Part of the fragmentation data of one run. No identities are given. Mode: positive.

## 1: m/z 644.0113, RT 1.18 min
644.0053 [29%]
609.2958 [28%]
544.2234 [21%]
487.2184 [69%]
471.2154 [21%]
456.2381 [25%]
446.2102 [20%]
440.2188 [31%]
392.1785 [24%]
390.1573 [70%]
357.1759 [20%]
310.1292 [100%]
292.1166 [31%]
282.1357 [23%]
266.1313 [23%]
243.1719 [21%]
241.0925 [23%]
201.0873 [23%]
187.1044 [25%]
166.0848 [20%]
129.1072 [26%]
127.0844 [37%]

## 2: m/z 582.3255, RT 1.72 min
582.3198 [75%]
455.2323 [22%]
454.2339 [100%]
396.1868 [35%]
357.1773 [76%]
351.1653 [15%]
339.1616 [21%]
325.1473 [15%]
313.1353 [19%]
268.1215 [13%]
240.1362 [36%]
240.0959 [21%]
226.1222 [14%]
215.1390 [45%]
187.1101 [30%]
155.0792 [18%]
147.1133 [14%]
142.0515 [12%]
129.1018 [98%]
111.0886 [14%]
110.0688 [13%]
84.0801 [26%]

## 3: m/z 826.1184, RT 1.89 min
624.0414 [3%]
623.0324 [19%]
622.0287 [100%]
540.0045 [1%]
205.0984 [16%]
189.0743 [6%]
188.0707 [41%]
159.0908 [1%]
146.0595 [4%]

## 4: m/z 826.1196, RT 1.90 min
624.0353 [2%]
623.0309 [13%]
622.0294 [100%]
540.0019 [2%]
205.0963 [13%]
189.0744 [5%]
188.0709 [36%]
146.0614 [2%]

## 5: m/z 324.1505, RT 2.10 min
324.1490 [49%]
296.1498 [13%]
272.1367 [100%]
251.1296 [15%]
249.1265 [15%]
236.1269 [12%]
225.1247 [26%]
212.1292 [18%]
208.0682 [13%]
203.1097 [14%]
195.0854 [17%]
178.0855 [12%]
177.1046 [12%]
175.1192 [18%]
166.0625 [38%]
155.0831 [21%]
130.0637 [19%]
122.0689 [12%]
121.0416 [12%]
120.0783 [21%]
112.0372 [14%]
110.0708 [40%]

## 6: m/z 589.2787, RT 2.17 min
558.0188 [7%]
402.1968 [11%]
384.1896 [23%]
357.1743 [7%]
330.1773 [5%]
303.1309 [50%]
286.1768 [14%]
286.1115 [19%]
285.1198 [100%]
268.0943 [19%]
259.1075 [11%]
257.1220 [8%]
240.1028 [7%]
202.0820 [57%]
198.0867 [11%]
189.0884 [8%]
187.1078 [56%]
185.0544 [8%]
183.1116 [7%]
173.1297 [6%]
143.0807 [5%]
105.0642 [7%]

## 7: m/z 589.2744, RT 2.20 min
431.2480 [8%]
384.1897 [11%]
357.1792 [9%]
303.1305 [33%]
299.1215 [6%]
286.1051 [28%]
285.1205 [47%]
275.1335 [10%]
268.0914 [10%]
259.1013 [7%]
258.1150 [9%]
244.1313 [7%]
240.1053 [10%]
203.0862 [7%]
203.0684 [6%]
202.0825 [38%]
200.0616 [7%]
187.1075 [100%]
171.0753 [9%]
127.0850 [8%]
115.0514 [6%]
110.0716 [9%]

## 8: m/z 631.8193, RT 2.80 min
615.2857 [7%]
609.3402 [8%]
399.2022 [7%]
384.2320 [7%]
383.2301 [7%]
376.1858 [17%]
371.1618 [10%]
366.2213 [5%]
365.2183 [16%]
343.1672 [6%]
341.1503 [7%]
337.2243 [15%]
279.1368 [5%]
261.1227 [25%]
245.1277 [6%]
233.1645 [7%]
233.1294 [23%]
231.1165 [13%]
230.1139 [100%]
229.1550 [6%]
213.0873 [7%]
183.1497 [6%]

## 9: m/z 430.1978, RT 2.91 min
430.1980 [27%]
423.1928 [6%]
407.6989 [5%]
407.1874 [7%]
381.6680 [9%]
381.1644 [33%]
380.6634 [100%]
371.6582 [4%]
357.6572 [6%]
330.1418 [7%]
317.1360 [4%]
316.1419 [9%]
312.1642 [4%]
310.6646 [10%]
310.1609 [15%]
270.1298 [4%]
261.1268 [4%]
213.0889 [4%]
120.0816 [4%]
98.0608 [4%]
86.0961 [11%]
84.0461 [5%]

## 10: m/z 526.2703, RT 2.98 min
425.7071 [10%]
425.2054 [13%]
399.2047 [23%]
389.1648 [8%]
371.1608 [21%]
362.1768 [7%]
361.1787 [14%]
353.1491 [7%]
343.1683 [12%]
341.1491 [11%]
313.1555 [13%]
286.1741 [16%]
246.1362 [8%]
245.1305 [18%]
234.1331 [8%]
230.1594 [12%]
229.1551 [100%]
217.1342 [28%]
216.1228 [15%]
155.0827 [14%]
127.0849 [9%]
86.0951 [10%]

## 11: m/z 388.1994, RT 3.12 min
369.6649 [13%]
369.1658 [27%]
368.6674 [46%]
361.6605 [25%]
359.6675 [19%]
346.6794 [31%]
346.1754 [15%]
345.6704 [20%]
342.1809 [27%]
337.6581 [17%]
337.1575 [18%]
320.1440 [36%]
312.1357 [14%]
311.1391 [13%]
305.1537 [23%]
297.1427 [43%]
177.1071 [13%]
171.1510 [100%]
120.0827 [20%]

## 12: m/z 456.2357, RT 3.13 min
439.1962 [8%]
405.2136 [7%]
394.1916 [4%]
325.1686 [3%]
292.1254 [6%]
263.1356 [6%]
245.1309 [6%]
235.1451 [24%]
229.1553 [4%]
227.1086 [3%]
219.1509 [5%]
217.1326 [4%]
215.0488 [4%]
199.1814 [3%]
195.0783 [4%]
169.0976 [4%]
137.0771 [11%]
136.0755 [100%]
120.0785 [8%]
119.0535 [3%]
116.0711 [3%]
86.0964 [7%]

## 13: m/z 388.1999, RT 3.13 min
369.6847 [45%]
368.6658 [97%]
362.1664 [68%]
361.6716 [60%]
360.6668 [34%]
359.6759 [53%]
347.6898 [32%]
345.6763 [47%]
332.6895 [39%]
320.1481 [73%]
318.2000 [34%]
311.1372 [69%]
304.1284 [43%]
301.0676 [28%]
298.1476 [40%]
215.0874 [34%]
199.1472 [28%]
171.1479 [80%]
169.0363 [28%]
120.0815 [100%]
110.0691 [29%]
86.0953 [56%]

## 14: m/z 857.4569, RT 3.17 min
854.5046 [10%]
834.4385 [8%]
833.4341 [9%]
828.4247 [26%]
827.4216 [41%]
816.4412 [9%]
803.4395 [13%]
772.3925 [8%]
734.3749 [14%]
682.3911 [10%]
644.0116 [13%]
585.3312 [8%]
583.3242 [24%]
496.3175 [8%]
439.1857 [10%]
356.1298 [8%]
342.1842 [9%]
246.1150 [14%]
245.1136 [100%]
244.1273 [16%]
189.0902 [8%]
86.0960 [10%]

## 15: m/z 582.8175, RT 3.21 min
582.8117 [24%]
558.0186 [21%]
503.8931 [20%]
485.2344 [16%]
484.2444 [22%]
399.2017 [26%]
383.2312 [81%]
365.2148 [19%]
361.0392 [16%]
339.1754 [23%]
293.1865 [18%]
291.1670 [24%]
275.1708 [18%]
246.1139 [20%]
245.1280 [37%]
230.1590 [19%]
229.1527 [100%]
217.1363 [25%]
215.1400 [18%]
159.0944 [25%]
120.0798 [61%]
86.0986 [41%]

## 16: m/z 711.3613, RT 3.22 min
699.4029 [22%]
698.3851 [24%]
674.3435 [22%]
673.3410 [29%]
622.0244 [23%]
617.3361 [37%]
487.3009 [15%]
429.2190 [17%]
429.1905 [15%]
428.2155 [100%]
419.2286 [22%]
351.2011 [15%]
323.1729 [28%]
295.1789 [23%]
245.0851 [15%]
226.1175 [17%]
201.1260 [18%]
197.1259 [19%]
189.0877 [26%]
120.0781 [18%]
86.0954 [51%]
84.0454 [16%]

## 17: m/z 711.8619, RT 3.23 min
708.3837 [18%]
699.3816 [21%]
675.3492 [24%]
673.3430 [29%]
619.3497 [17%]
599.3210 [29%]
584.3242 [19%]
557.2950 [20%]
429.2141 [55%]
428.2137 [89%]
393.1812 [25%]
391.2322 [53%]
331.1623 [100%]
323.1725 [37%]
296.1660 [17%]
217.1365 [19%]
211.1468 [22%]
209.0930 [19%]
189.0917 [26%]
188.1026 [19%]
159.0769 [22%]
86.0968 [23%]

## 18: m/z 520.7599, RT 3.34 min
520.7580 [33%]
513.0858 [14%]
502.8551 [14%]
464.7218 [42%]
464.2139 [100%]
425.2211 [12%]
408.0544 [13%]
383.0047 [14%]
366.2012 [12%]
358.1359 [16%]
343.1259 [12%]
342.1963 [14%]
326.2249 [11%]
296.1664 [15%]
289.0850 [13%]
235.9458 [14%]
229.1527 [14%]
210.1655 [13%]
179.0400 [12%]
177.0375 [15%]
136.0794 [14%]
86.0953 [16%]

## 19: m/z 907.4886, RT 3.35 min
869.4606 [17%]
834.4645 [13%]
833.4423 [21%]
734.3726 [11%]
711.8148 [9%]
705.3507 [10%]
644.0006 [23%]
588.3080 [14%]
584.3207 [15%]
583.3269 [53%]
563.7917 [10%]
466.1787 [9%]
455.2687 [13%]
395.2710 [15%]
360.2005 [8%]
346.1874 [12%]
345.1952 [17%]
344.1826 [100%]
326.1742 [11%]
227.1044 [25%]
173.1313 [11%]
86.0998 [8%]

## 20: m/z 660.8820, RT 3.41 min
585.3322 [7%]
584.3328 [11%]
583.3270 [24%]
492.3174 [9%]
472.2988 [9%]
455.2628 [12%]
454.2290 [6%]
427.2704 [10%]
395.2654 [26%]
367.2711 [10%]
355.0511 [15%]
345.1856 [21%]
344.1830 [100%]
342.1856 [12%]
296.1978 [38%]
229.1178 [17%]
228.1010 [8%]
227.1039 [43%]
199.1086 [15%]
197.1272 [19%]
169.1355 [11%]
86.0961 [14%]

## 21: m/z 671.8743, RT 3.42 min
671.8710 [17%]
474.7748 [11%]
417.2484 [24%]
396.2698 [12%]
396.2490 [11%]
395.2654 [17%]
367.2671 [18%]
344.1788 [13%]
341.1793 [17%]
297.1961 [21%]
296.1986 [100%]
229.1551 [11%]
229.1252 [12%]
199.1470 [27%]
198.1338 [17%]
197.1310 [98%]
191.1090 [11%]
169.1324 [62%]
129.1020 [18%]
120.0825 [15%]
116.0736 [21%]
86.0979 [16%]

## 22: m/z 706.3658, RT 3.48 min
685.3576 [16%]
645.0288 [17%]
644.0038 [25%]
633.3164 [18%]
627.8218 [17%]
622.0340 [40%]
609.3417 [19%]
594.3247 [39%]
575.2917 [16%]
411.2239 [61%]
399.2065 [23%]
383.2229 [36%]
365.2228 [22%]
337.2194 [32%]
266.1501 [32%]
263.1451 [24%]
230.1149 [100%]
213.0851 [26%]
205.1824 [16%]
183.1492 [16%]
96.0820 [16%]
86.0969 [21%]

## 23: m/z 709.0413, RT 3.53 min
638.3530 [11%]
633.9962 [25%]
633.6635 [39%]
633.3317 [100%]
633.0038 [51%]
620.3400 [15%]
600.9802 [17%]
570.3129 [11%]
425.2079 [11%]
383.2218 [14%]
308.1985 [20%]
294.1813 [11%]
246.1202 [13%]
245.1161 [21%]
230.1134 [15%]
228.1365 [39%]
211.1410 [19%]
201.1457 [24%]
200.1398 [99%]
183.1097 [14%]
126.0539 [18%]
86.0961 [31%]

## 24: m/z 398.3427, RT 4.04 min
398.3414 [100%]
338.9468 [5%]
330.8637 [5%]
316.0549 [6%]
309.1117 [6%]
291.9482 [8%]
289.1092 [9%]
275.9604 [4%]
269.9945 [5%]
248.9411 [6%]
244.9828 [5%]
242.9237 [4%]
238.0926 [6%]
224.9404 [6%]
207.1693 [5%]
188.1003 [6%]
133.9689 [8%]
118.9995 [5%]
115.9586 [12%]
102.9727 [6%]
93.0428 [5%]
86.0961 [6%]

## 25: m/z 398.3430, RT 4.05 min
398.3418 [100%]
393.0877 [4%]
375.0049 [5%]
336.9234 [4%]
313.9410 [7%]
309.9443 [4%]
300.9523 [5%]
268.9875 [5%]
267.0801 [4%]
265.1229 [4%]
244.1015 [6%]
240.0214 [4%]
202.9918 [5%]
199.9291 [6%]
191.0595 [4%]
176.0877 [4%]
149.9874 [4%]
131.9622 [5%]
130.9989 [11%]
128.9530 [8%]
117.9583 [4%]
94.0629 [5%]

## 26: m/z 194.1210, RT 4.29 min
194.1216 [14%]
165.1388 [5%]
149.0095 [5%]
144.9922 [5%]
135.0442 [100%]
131.9645 [7%]
119.0490 [5%]
109.0579 [7%]
108.0509 [5%]
107.0483 [41%]
98.9850 [4%]
98.0581 [9%]
97.9901 [4%]

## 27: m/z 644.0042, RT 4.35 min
644.0073 [100%]
603.0610 [10%]
594.3079 [7%]
588.8558 [6%]
576.8535 [9%]
548.7881 [6%]
534.9731 [9%]
518.5643 [6%]
509.2762 [7%]
498.7756 [7%]
392.8204 [7%]
387.0003 [8%]
370.8921 [6%]
356.2548 [6%]
282.9690 [8%]
244.1254 [8%]
151.1122 [8%]
150.9448 [6%]
140.9530 [6%]
136.0747 [7%]
106.9014 [7%]
99.9880 [6%]

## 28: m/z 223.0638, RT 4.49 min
218.8990 [19%]
214.9896 [25%]
211.0024 [20%]
210.0116 [31%]
209.0087 [32%]
207.0352 [100%]
204.0886 [27%]
194.9950 [16%]
192.9998 [35%]
192.0017 [18%]
180.9248 [16%]
164.9640 [17%]
163.0384 [16%]
145.0220 [15%]
143.9960 [17%]
138.0705 [17%]
135.0169 [16%]
131.0003 [25%]
125.0198 [14%]
120.0808 [18%]
97.9873 [15%]
95.9744 [20%]

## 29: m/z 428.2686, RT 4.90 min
411.2245 [4%]
393.2081 [2%]
374.2776 [2%]
373.2722 [6%]
357.2708 [5%]
356.2670 [28%]
355.2636 [100%]
337.2522 [3%]
319.2412 [3%]
273.1855 [2%]
261.1884 [2%]
254.2027 [2%]
247.1702 [2%]
245.1541 [5%]
227.1814 [3%]
227.1414 [2%]
213.1634 [2%]
199.1467 [3%]
173.1335 [2%]
159.1153 [4%]
147.1163 [2%]
145.1035 [2%]

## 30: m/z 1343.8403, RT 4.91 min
842.5673 [3%]
841.5712 [15%]
840.5684 [48%]
839.5640 [100%]
449.2845 [2%]
433.2845 [2%]
432.2793 [10%]
431.2779 [40%]

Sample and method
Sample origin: Cutibacterium acnes
Instrument: maXis
Study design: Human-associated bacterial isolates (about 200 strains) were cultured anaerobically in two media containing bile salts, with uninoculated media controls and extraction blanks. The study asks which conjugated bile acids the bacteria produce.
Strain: Propionibacterium acnes HL027PA1
Medium: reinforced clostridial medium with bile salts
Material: bacterial culture
Method: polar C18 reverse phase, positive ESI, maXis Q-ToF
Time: 72 h anaerobic incubation
Extract: methanol
Data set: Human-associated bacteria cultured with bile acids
